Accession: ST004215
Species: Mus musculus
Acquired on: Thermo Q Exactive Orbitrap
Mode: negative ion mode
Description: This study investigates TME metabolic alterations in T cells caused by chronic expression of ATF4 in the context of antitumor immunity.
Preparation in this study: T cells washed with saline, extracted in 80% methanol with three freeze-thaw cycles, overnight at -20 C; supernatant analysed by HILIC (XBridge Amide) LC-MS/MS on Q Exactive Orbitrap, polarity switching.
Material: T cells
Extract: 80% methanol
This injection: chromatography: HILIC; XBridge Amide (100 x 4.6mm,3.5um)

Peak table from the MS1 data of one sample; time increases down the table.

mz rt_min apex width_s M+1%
114.056 8.90 1.3e7 19 5
131.091 8.90 2.0e6 5 -
215.033 8.93 4.2e6 19 6
129.019 8.93 1.6e6 8 5
102.020 8.93 8.0e5 8 -
179.056 8.96 2.4e6 19 6
142.051 8.98 1.1e6 27 -
239.077 8.98 7.5e5 20 9
89.025 9.01 4.7e7 12 0
119.035 9.04 5.1e6 51 4
102.020 9.04 7.7e5 7 -
145.014 9.10 1.1e7 9 6
101.024 9.10 1.7e6 10 4
87.009 9.10 9.5e5 20 -
130.087 9.13 3.4e7 43 -
75.009 9.13 1.1e6 58 -
195.051 9.13 7.5e5 20 6
74.025 9.13 6.6e5 95 -
102.020 9.16 8.0e5 17 -
92.035 9.16 5.6e5 22 -
117.019 9.18 1.8e7 14 2
156.991 9.18 5.7e6 48 -
73.030 9.18 8.0e5 10 -
131.091 9.21 2.2e6 39 -
87.009 9.27 9.8e5 12 -
145.051 9.27 7.4e5 26 8
115.004 9.33 1.2e7 15 4
71.014 9.33 9.7e5 15 -
129.039 9.44 8.3e5 138 -
173.009 9.53 1.6e6 12 6
142.051 9.58 1.0e6 89 -
117.019 9.61 1.3e7 8 2
60.017 9.61 1.6e6 10 -
88.041 9.64 4.8e6 7 4
89.025 9.70 5.0e7 19 3
121.029 9.70 2.3e6 44 -
116.035 9.70 1.0e6 27 -
129.056 9.72 5.4e6 22 6
131.091 9.72 2.4e6 86 -
108.012 9.72 2.2e6 19 3
87.009 9.72 1.0e6 27 -
92.035 9.72 5.8e5 17 -
130.051 9.78 9.9e6 17 5
147.030 9.81 3.6e7 17 5
88.041 9.81 7.5e6 20 3
129.019 9.81 3.1e6 17 5
122.025 9.81 1.4e6 179 -
173.009 9.89 1.4e6 8 6
74.025 9.89 7.5e5 47 -
116.072 9.92 1.2e7 651 -
164.072 9.92 3.7e6 317 -
90.028 9.92 1.6e6 17 -
115.004 9.98 4.8e6 7 -
133.009 9.98 8.6e5 12 -
60.017 10.00 1.7e6 10 -
71.014 10.00 5.3e5 22 -
60.017 10.06 2.0e6 19 -
118.051 10.06 1.9e6 22 4
114.056 10.06 1.7e6 8 -
131.071 10.09 3.6e6 19 -
90.028 10.09 1.6e6 22 -
61.018 10.12 7.8e5 12 -
111.020 10.12 6.0e5 124 -
114.056 10.15 1.8e6 8 -
133.014 10.20 1.3e8 20 5
115.004 10.20 5.0e6 20 4
275.021 10.20 7.0e5 12 11
74.025 10.23 6.0e6 15 -
133.010 10.23 7.7e5 17 -
306.076 10.26 1.8e7 18 -
122.025 10.29 1.5e6 24 -
89.025 10.31 5.1e7 8 -
88.041 10.31 2.7e6 32 -
74.025 10.34 6.1e6 18 2
87.009 10.34 9.9e5 15 -
116.035 10.34 9.4e5 62 -
119.035 10.37 5.4e6 84 -
308.072 10.37 7.0e5 18 12
255.233 10.37 5.3e5 273 -
307.080 10.40 1.7e6 18 -
146.046 10.42 5.9e7 18 6
90.028 10.45 1.7e6 7 -
114.056 10.45 1.7e6 10 -
130.087 10.48 3.6e7 84 -
129.056 10.48 5.5e6 62 -
115.004 10.54 1.5e6 8 -
145.062 10.56 1.9e6 15 7
114.056 10.56 1.6e6 51 -
316.117 10.59 7.5e5 19 14
60.017 10.65 1.7e6 7 -
75.009 10.65 1.1e6 84 -
89.025 10.68 5.1e7 32 -
132.030 10.68 1.7e7 17 4
104.035 10.68 5.1e6 19 3
113.036 10.68 7.3e5 8 -
92.035 10.76 5.7e5 32 -
114.020 10.76 5.1e5 22 -
131.046 10.79 1.5e7 17 4
113.036 10.79 1.0e6 12 3
87.009 10.87 9.2e5 8 -
